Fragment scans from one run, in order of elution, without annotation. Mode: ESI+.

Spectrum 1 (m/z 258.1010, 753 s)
strong (>30%): 106.0622 134.9413
medium (5-30%): 41.9255 93.0561 121.1416 151.8333 155.0367 156.0231 162.0729 240.2691

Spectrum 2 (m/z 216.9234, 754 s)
strong (>30%): 80.9536 93.0541
medium (5-30%): 41.9465 42.0485 52.9109 81.0010 127.0339 169.9693 195.9978 199.1303

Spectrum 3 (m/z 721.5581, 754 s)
strong (>30%): 59.0612
medium (5-30%): 206.7930 216.8574 397.2783 583.3354
weak (<5%): 208.7932 224.0320 398.4074 430.7150 561.3773

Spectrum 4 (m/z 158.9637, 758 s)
strong (>30%): 84.0396 97.9455 120.9724 141.0963

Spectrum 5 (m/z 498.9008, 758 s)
strong (>30%): 89.0594 90.9782 158.9617
medium (5-30%): 91.8692 128.8598 207.1375 226.9520 270.0028 313.2482 323.1143

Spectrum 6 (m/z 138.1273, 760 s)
strong (>30%): 79.0553 82.0675 105.0687
medium (5-30%): 41.0466 69.9597 84.0470 128.1241 131.9296

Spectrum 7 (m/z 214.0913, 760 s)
strong (>30%): 104.0550 106.0644 214.0884
medium (5-30%): 93.0562 106.1277 120.0775 121.0957 137.0585 212.2492

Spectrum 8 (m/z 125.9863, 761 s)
strong (>30%): 40.9699 43.0388
medium (5-30%): 41.0098 41.0246 45.0238 72.8916 77.9644 93.0771 98.9244 102.8825

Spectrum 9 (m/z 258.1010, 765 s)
strong (>30%): 133.0069 135.0506 169.8568 218.7696 242.0858
medium (5-30%): 137.9946 176.9503 180.1134 232.2327 251.7446

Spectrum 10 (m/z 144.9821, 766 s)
strong (>30%): 62.9301 103.9524
medium (5-30%): 84.9561 124.9716
weak (<5%): 40.9381 44.9535 103.9983 108.9829 119.9619 120.1511

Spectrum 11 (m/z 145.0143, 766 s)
strong (>30%): 62.9289 103.9540
medium (5-30%): 40.9717 84.9604 84.9890 102.0211 103.9941 104.0217 122.9245
weak (<5%): 85.0306

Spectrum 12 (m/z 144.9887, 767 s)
strong (>30%): 62.9280 62.9524
medium (5-30%): 40.9710 42.0111 103.9563 111.0012 129.0109

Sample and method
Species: Canis lupus familiaris
Material: colon contents (pooled)
Method: LC-QTOF CSH column, positive mode, MS/MS
Data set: Metabolomics Workbench ST000328 - GNPS - Primary metabolites at different points along dog gastrointestinal tract (CSH chromatography)
Keywords: Metabolomics Workbench, ST000328, Metabolomics
